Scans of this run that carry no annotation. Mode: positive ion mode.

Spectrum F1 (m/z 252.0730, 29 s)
80.945[7]
98.956[14]
116.966[29]
126.951[48]
142.966[12]
143.965[15]
144.961[100]
145.962[9]

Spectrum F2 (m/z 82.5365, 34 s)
72.028[14]
76.055[7]
80.035[100]

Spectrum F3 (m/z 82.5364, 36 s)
71.030[27]
77.009[5]
80.035[100]
81.034[16]

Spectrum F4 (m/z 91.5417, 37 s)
46.987[5]
62.982[14]
71.030[27]
80.034[100]
89.040[30]

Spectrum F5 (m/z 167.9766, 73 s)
80.945[5]
98.955[5]
116.967[12]
120.081[10]
121.028[17]
139.983[5]
144.961[6]
146.030[5]
149.023[100]
150.027[9]

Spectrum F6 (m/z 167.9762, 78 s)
80.945[8]
98.956[4]
116.966[15]
121.028[23]
139.982[7]
144.961[5]
146.029[4]
149.023[100]
150.026[11]

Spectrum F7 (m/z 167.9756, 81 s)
80.945[7]
116.966[17]
121.029[20]
139.982[7]
144.961[7]
146.030[5]
149.023[100]
150.027[12]

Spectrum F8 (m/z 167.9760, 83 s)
80.945[7]
116.966[13]
121.028[21]
139.982[5]
144.961[5]
149.023[100]
150.027[9]

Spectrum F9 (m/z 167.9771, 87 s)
80.945[7]
116.966[16]
121.028[19]
139.982[5]
144.961[6]
149.023[100]
150.027[9]

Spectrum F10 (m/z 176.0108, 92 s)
78.997[11]
97.008[54]
106.992[61]
116.976[42]
125.002[100]
143.014[7]
146.961[5]
148.019[13]
152.998[7]
176.013[4]

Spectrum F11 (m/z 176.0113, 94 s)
78.997[10]
97.008[61]
106.992[59]
116.976[35]
120.024[4]
125.003[100]
143.012[8]
146.030[5]
148.018[10]
152.998[5]

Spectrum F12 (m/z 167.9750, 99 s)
80.945[7]
98.956[5]
116.966[17]
121.029[20]
139.982[9]
144.961[7]
146.029[4]
149.023[100]
150.027[8]

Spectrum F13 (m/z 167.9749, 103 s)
80.945[9]
98.956[6]
116.966[18]
121.028[22]
139.982[10]
144.961[8]
149.023[100]
150.026[10]

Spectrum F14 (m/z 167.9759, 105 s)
80.945[10]
98.956[5]
116.966[22]
121.028[20]
139.982[9]
144.961[8]
149.023[100]
150.027[11]

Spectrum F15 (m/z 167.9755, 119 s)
80.945[10]
98.956[4]
116.966[20]
121.029[20]
139.982[7]
144.961[8]
149.023[100]
150.027[10]

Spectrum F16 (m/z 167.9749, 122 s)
80.945[10]
98.956[7]
116.966[22]
121.028[21]
139.982[9]
144.961[11]
149.023[100]
150.027[8]
154.969[5]

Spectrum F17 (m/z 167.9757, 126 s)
80.945[11]
98.956[7]
116.966[27]
121.028[21]
139.982[11]
144.961[10]
149.024[100]
150.027[9]
154.969[4]

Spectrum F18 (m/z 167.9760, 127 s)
80.945[12]
98.956[5]
116.966[24]
121.028[21]
126.951[4]
139.982[10]
144.961[11]
149.023[100]
150.027[10]
154.969[5]

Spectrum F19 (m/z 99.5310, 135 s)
55.055[14]
59.048[6]
60.044[100]
78.998[5]

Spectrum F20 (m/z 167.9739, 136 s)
80.945[12]
98.955[6]
116.966[30]
121.028[19]
126.950[5]
139.982[14]
144.961[10]
149.023[100]
150.027[11]
154.970[5]

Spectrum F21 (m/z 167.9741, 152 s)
80.945[15]
98.956[10]
116.966[34]
121.028[21]
134.977[5]
139.982[15]
144.961[14]
149.023[100]
150.026[11]
154.969[6]

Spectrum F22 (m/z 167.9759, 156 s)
80.945[12]
98.956[10]
116.966[36]
121.028[20]
126.951[6]
134.976[6]
139.982[15]
144.961[19]
149.023[100]
150.027[9]

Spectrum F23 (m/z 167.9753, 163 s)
80.945[19]
98.956[8]
116.966[41]
121.028[18]
126.951[7]
134.977[6]
139.982[19]
144.961[19]
149.023[100]
150.026[8]

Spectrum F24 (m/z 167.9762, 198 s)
80.945[26]
98.956[19]
116.966[80]
121.028[20]
126.951[11]
134.976[11]
139.982[29]
144.961[30]
149.023[100]
154.969[9]

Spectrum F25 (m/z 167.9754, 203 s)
80.945[31]
98.956[16]
116.966[72]
121.029[18]
134.976[11]
139.982[29]
144.961[26]
149.023[100]
150.027[11]
167.977[9]

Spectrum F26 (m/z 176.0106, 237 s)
78.997[7]
97.008[61]
106.992[64]
116.976[40]
125.003[100]
143.013[10]
146.031[4]
148.020[10]
152.998[7]
176.013[4]

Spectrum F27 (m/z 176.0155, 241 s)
78.997[11]
97.008[59]
106.992[65]
116.976[25]
125.003[100]
130.009[7]
143.013[10]
148.019[10]
152.998[6]
158.003[4]

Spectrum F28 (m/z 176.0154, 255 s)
78.997[8]
97.008[58]
106.992[64]
116.976[42]
125.002[100]
130.008[7]
143.012[8]
148.019[10]
152.997[7]

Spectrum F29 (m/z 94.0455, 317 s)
53.039[100]
77.038[65]

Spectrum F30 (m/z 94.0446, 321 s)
53.039[100]
54.043[26]
56.965[20]
77.039[56]

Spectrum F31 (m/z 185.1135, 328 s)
84.960[31]
102.994[20]
111.999[17]
118.963[9]
121.005[24]
130.010[64]
131.981[13]
132.979[17]
139.015[100]
149.023[68]

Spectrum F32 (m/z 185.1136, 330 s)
84.960[17]
93.989[11]
102.995[12]
112.000[17]
121.004[25]
130.010[32]
131.982[9]
132.978[16]
139.015[100]
149.023[66]

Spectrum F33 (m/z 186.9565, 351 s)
84.960[12]
102.994[11]
112.000[6]
114.970[7]
121.028[14]
130.010[25]
137.987[10]
139.015[63]
149.023[100]
167.034[8]

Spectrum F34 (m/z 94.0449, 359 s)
53.039[100]
54.042[19]
55.055[12]
77.039[62]

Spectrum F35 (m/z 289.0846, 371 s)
56.964[26]
80.947[23]
139.982[21]
149.023[22]
160.991[25]
204.930[25]
222.938[30]
229.008[100]
241.002[34]
246.972[33]

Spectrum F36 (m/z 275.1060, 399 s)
105.033[17]
203.938[27]
213.923[21]
216.998[19]
225.024[14]
235.008[37]
243.036[17]
253.019[100]
255.006[22]
273.167[48]

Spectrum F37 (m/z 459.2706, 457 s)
121.014[48]
137.009[40]
153.004[25]
155.019[19]
171.014[72]
222.064[14]
263.128[15]
281.139[22]
299.150[100]
459.275[18]

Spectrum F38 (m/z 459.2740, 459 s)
121.014[50]
137.008[36]
153.003[22]
155.019[24]
171.014[82]
222.065[17]
263.128[18]
281.138[22]
299.149[100]
300.151[23]

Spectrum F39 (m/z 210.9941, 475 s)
84.960[13]
122.033[6]
125.985[5]
127.123[6]
128.951[5]
138.992[18]
149.024[44]
150.027[100]
151.029[15]
168.038[10]

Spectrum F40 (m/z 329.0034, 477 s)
98.984[100]
116.995[16]
149.023[7]
204.981[12]
215.023[6]
222.992[11]
241.002[20]
259.014[18]

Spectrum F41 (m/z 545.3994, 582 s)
62.981[4]
210.997[59]
212.001[6]
545.403[100]

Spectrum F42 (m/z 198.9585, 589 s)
61.011[97]
103.022[7]
106.949[89]
108.947[100]
125.002[8]
154.953[7]
156.951[9]
158.154[7]
196.963[24]
198.961[42]

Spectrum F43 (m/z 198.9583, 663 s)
46.996[6]
61.011[86]
73.029[7]
103.021[8]
106.949[72]
108.947[100]
156.950[8]
183.939[6]
196.963[20]
198.961[36]

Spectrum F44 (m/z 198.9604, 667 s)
61.011[100]
73.028[10]
103.021[9]
106.949[75]
108.947[94]
154.952[7]
156.950[7]
183.937[7]
196.963[26]
198.961[38]

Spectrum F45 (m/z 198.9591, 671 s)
46.995[6]
61.011[81]
106.949[85]
108.947[100]
118.045[6]
154.952[7]
156.950[9]
183.938[8]
196.963[24]
198.960[39]

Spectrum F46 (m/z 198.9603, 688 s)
61.011[88]
73.029[4]
103.022[4]
106.949[63]
108.947[100]
154.952[5]
156.951[8]
196.963[24]
198.961[38]

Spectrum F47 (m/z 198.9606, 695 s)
61.011[87]
73.028[6]
103.021[11]
106.949[78]
108.947[100]
154.953[5]
156.950[9]
183.936[5]
196.963[21]
198.960[39]

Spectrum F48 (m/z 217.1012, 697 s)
63.027[9]
108.947[4]
125.016[4]
154.950[5]
156.951[5]
174.840[26]
176.109[4]
200.997[4]
215.126[14]
217.105[100]

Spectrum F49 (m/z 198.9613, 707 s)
46.996[6]
61.011[94]
62.019[64]
103.021[9]
106.949[81]
108.947[100]
154.952[8]
156.949[6]
196.962[24]
198.961[40]

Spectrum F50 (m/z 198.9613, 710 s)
46.996[7]
61.011[100]
73.028[5]
103.021[7]
106.949[75]
108.947[100]
154.952[5]
156.950[7]
196.962[22]
198.961[32]

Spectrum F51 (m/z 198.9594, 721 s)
46.995[5]
61.011[96]
73.028[6]
103.021[7]
106.949[72]
108.947[100]
154.952[6]
156.951[5]
196.963[22]
198.961[35]

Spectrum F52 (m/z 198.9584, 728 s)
46.995[6]
61.011[100]
64.014[5]
103.022[8]
106.949[81]
108.947[94]
154.953[4]
156.951[8]
196.963[24]
198.961[40]

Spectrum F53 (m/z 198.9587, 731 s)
46.995[9]
61.011[98]
73.028[6]
103.021[6]
106.949[77]
108.947[100]
154.953[5]
156.950[8]
196.963[25]
198.961[38]

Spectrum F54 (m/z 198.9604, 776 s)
46.995[6]
61.011[100]
63.007[5]
73.029[7]
106.949[79]
108.947[97]
154.952[6]
156.950[10]
196.963[25]
198.961[37]

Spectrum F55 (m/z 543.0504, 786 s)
89.060[11]
133.086[12]
210.998[100]
212.001[7]

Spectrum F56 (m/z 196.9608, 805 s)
46.996[5]
61.011[91]
62.019[64]
72.081[9]
103.022[6]
106.949[100]
108.947[63]
154.952[9]
156.951[6]
196.963[39]

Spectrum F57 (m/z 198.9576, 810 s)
61.011[95]
62.019[59]
103.021[8]
106.949[76]
108.947[100]
154.952[4]
156.950[7]
183.937[4]
196.963[24]
198.961[38]

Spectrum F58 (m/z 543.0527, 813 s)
45.034[5]
62.982[6]
89.060[11]
133.086[14]
177.112[4]
210.998[100]
212.001[9]

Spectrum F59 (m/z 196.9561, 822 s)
46.995[5]
61.011[90]
62.019[57]
72.081[7]
103.021[6]
106.949[100]
108.947[56]
154.952[10]
156.950[6]

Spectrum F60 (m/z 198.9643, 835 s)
46.995[7]
61.011[92]
62.019[62]
103.021[7]
106.949[71]
108.947[100]
154.953[5]
156.950[9]
196.963[23]
198.961[34]

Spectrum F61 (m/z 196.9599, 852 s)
46.996[5]
61.011[85]
62.019[56]
72.081[10]
103.021[6]
106.949[100]
108.947[63]
154.953[8]
196.963[37]

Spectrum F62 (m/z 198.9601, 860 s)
46.995[6]
61.011[93]
73.029[8]
103.021[7]
106.949[76]
108.947[100]
156.950[8]
183.937[5]
196.964[22]
198.961[37]

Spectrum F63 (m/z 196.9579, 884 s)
46.996[6]
57.070[4]
61.011[93]
62.019[57]
72.081[8]
103.022[6]
106.949[100]
108.947[56]
154.952[7]

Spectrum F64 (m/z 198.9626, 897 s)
46.995[7]
61.011[100]
62.019[56]
103.021[7]
106.949[75]
108.947[95]
154.952[5]
156.950[8]
196.963[23]
198.961[31]

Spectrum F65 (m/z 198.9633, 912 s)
46.996[5]
61.011[90]
62.019[63]
103.021[7]
106.949[82]
108.947[100]
156.950[7]
183.937[6]
196.963[28]
198.961[37]

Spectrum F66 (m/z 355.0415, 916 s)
57.070[5]
73.029[11]
189.016[100]
190.020[11]
207.025[5]
217.021[5]

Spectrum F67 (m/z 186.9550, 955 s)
84.960[6]
102.994[7]
111.999[8]
121.028[13]
130.010[21]
139.015[49]
149.023[100]
167.033[5]

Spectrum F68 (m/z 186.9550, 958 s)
84.960[12]
102.995[12]
112.000[16]
121.005[16]
130.010[40]
139.015[84]
149.023[100]
151.025[5]
165.982[5]
167.034[9]

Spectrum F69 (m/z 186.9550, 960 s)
84.960[15]
93.989[5]
102.994[7]
112.000[13]
121.005[14]
130.010[34]
137.987[7]
139.015[77]
149.023[100]
165.983[8]

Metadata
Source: Taonia atomaria
Acquired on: LCMS-qTOF
Preparation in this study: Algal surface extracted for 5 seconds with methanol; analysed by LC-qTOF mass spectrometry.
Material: algal surface extract
Extract: methanol, 5 s surface rinse
Project: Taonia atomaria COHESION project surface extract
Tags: Seaweed, Surface, Brown algae, Surface metabolites
